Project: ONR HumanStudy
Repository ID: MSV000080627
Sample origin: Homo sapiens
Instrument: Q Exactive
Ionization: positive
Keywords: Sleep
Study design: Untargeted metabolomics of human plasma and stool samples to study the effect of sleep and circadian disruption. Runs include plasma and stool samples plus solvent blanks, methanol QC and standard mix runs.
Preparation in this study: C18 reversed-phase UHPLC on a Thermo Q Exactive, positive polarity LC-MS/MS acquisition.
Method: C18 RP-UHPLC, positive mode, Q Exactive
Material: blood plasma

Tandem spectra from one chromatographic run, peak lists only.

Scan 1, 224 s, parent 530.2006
154.9318 11
172.9427 39
190.9532 30
195.9587 28
213.9692 24
327.1622 6
345.1734 10
363.1842 8
407.1281 12
425.1301 36
426.1344 9
443.1407 100
444.1440 26
445.1405 7
466.1559 5

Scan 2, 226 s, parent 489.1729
80.9745 7
96.9920 7
123.0426 12
172.9440 25
190.9549 16
195.9617 9
213.9725 9
345.1813 11
407.1272 13
423.4402 8
425.1367 35
443.1403 100
444.1527 18

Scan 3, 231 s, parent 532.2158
56.9654 4
89.0599 9
133.0875 4
154.9325 28
172.9427 100
190.9532 97
195.9588 96
213.9690 62
347.1928 7
357.2843 7
365.2043 6
367.6536 4
423.6894 4
427.1463 24
428.1515 6
445.1559 67
446.1593 24
486.1259 5
486.1818 23
487.1946 5

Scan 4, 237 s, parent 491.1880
84.0544 5
85.0065 5
99.8971 6
135.0819 12
154.9337 7
162.8851 6
172.9449 36
190.9565 26
195.9604 20
202.1092 7
213.9722 22
347.1948 8
365.2044 9
427.1472 38
445.1558 100
446.1687 23

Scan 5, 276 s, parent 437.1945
57.0705 7
85.0288 9
135.8665 5
184.0754 11
365.6701 6
437.1938 100

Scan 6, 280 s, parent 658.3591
110.0600 100
111.0645 6
135.1184 7
159.1188 8
161.1346 8
192.1049 11
213.1665 11
229.1620 10
319.2474 10
321.2578 15
337.2514 42
338.2613 16
339.2687 28
355.2629 30
356.2728 9
446.3057 15
447.3128 6
448.3205 46
464.3162 68
465.3203 26
466.3295 15
482.3351 10

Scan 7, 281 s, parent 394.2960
60.0815 22
67.0548 8
69.0704 7
81.0704 8
85.0284 100
93.0704 9
95.0863 6
107.0858 4
109.1024 6
121.1020 8
123.1181 6
131.0874 6
135.1181 8
136.0545 5
149.0246 8
149.1339 5
184.0761 31
236.2378 6
272.0200 5
281.1970 5
281.2270 5

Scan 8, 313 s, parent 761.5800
86.0964 10
124.9998 5
184.0733 100
185.0768 11

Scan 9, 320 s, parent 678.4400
86.0964 12
124.9998 4
184.0733 100
185.0768 14
186.0777 7

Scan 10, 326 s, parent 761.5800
86.0964 11
124.9998 5
184.0733 100
185.0768 11

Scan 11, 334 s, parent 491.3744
55.0546 19
57.0702 23
67.0544 26
69.0701 30
71.0856 27
81.0698 49
83.0856 23
93.0707 26
95.0854 46
97.1009 21
109.1012 29
119.0855 30
121.1013 25
133.1014 23
135.1167 22
145.1010 25
175.1500 17
439.3574 21
457.3675 26
473.3593 25
475.3865 18
491.3788 100

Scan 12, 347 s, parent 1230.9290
86.0964 55
146.9818 100
184.0744 4
621.4844 15
622.5016 10

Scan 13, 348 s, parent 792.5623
86.0964 18
124.9998 5
146.9818 13
184.0733 100
185.0771 7

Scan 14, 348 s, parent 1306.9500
85.8697 4
86.0964 57
115.8902 5
128.9064 4
146.9817 100
184.0734 52
200.7891 4
252.7791 5
346.4028 4
368.4193 5
527.2759 4
592.7001 6
621.4933 8
684.8735 5
885.8555 5
944.1271 5
991.3521 5
1207.9409 6

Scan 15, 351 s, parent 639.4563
359.2165 90
360.2195 19
361.1910 5
361.2319 100
362.2354 28
639.4562 95

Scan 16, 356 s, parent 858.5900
86.0964 17
146.9818 13
184.0732 100
185.0789 5
262.2525 25
518.5018 4

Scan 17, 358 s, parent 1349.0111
67.0548 5
86.0963 50
146.9816 100
184.0756 16
547.4806 4
569.4556 24
570.4619 5
752.5218 24

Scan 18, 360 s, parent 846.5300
86.0964 41
146.9818 37
184.0733 100
250.2544 7

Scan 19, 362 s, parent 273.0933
70.0659 1
90.1140 1
91.9227 1
150.1033 2
197.9511 1
273.0936 100

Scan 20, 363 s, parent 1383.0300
86.0963 61
95.0858 5
146.9817 100
184.0733 92
621.4924 7
759.6957 5
804.5721 7
1049.8934 4
1376.8997 5

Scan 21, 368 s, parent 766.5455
86.0964 23
125.0012 5
146.9816 22
184.0733 100

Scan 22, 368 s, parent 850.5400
86.0964 40
146.9818 40
184.0734 100
185.0787 5
645.4909 4

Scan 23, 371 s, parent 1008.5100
86.0964 47
91.8625 6
146.9818 100
451.9066 7
621.4916 9
622.5051 8
641.6213 8
921.8927 10

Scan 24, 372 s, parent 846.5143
83.0861 4
86.0964 60
95.0864 4
146.9818 75
162.9574 7
184.0732 100
595.4773 7

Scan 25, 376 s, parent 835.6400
86.0964 36
146.9817 40
184.0732 100
185.0771 12

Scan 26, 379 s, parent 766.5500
86.0964 27
146.9818 35
184.0733 100

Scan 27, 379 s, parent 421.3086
54.9785 5
68.0929 5
75.9854 6
89.0606 8
97.0047 6
319.1987 7
365.2516 11
421.3089 100

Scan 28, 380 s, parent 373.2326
87.8610 5
88.8741 5
90.9765 100
92.9547 5
126.9972 5
327.2263 93
328.2349 11
373.2373 25

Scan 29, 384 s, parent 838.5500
86.0965 29
146.9818 30
184.0735 100

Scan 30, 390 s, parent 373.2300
78.0814 4
90.9766 100
122.8685 5
173.0314 5
178.9509 5
327.2262 87
328.2304 35
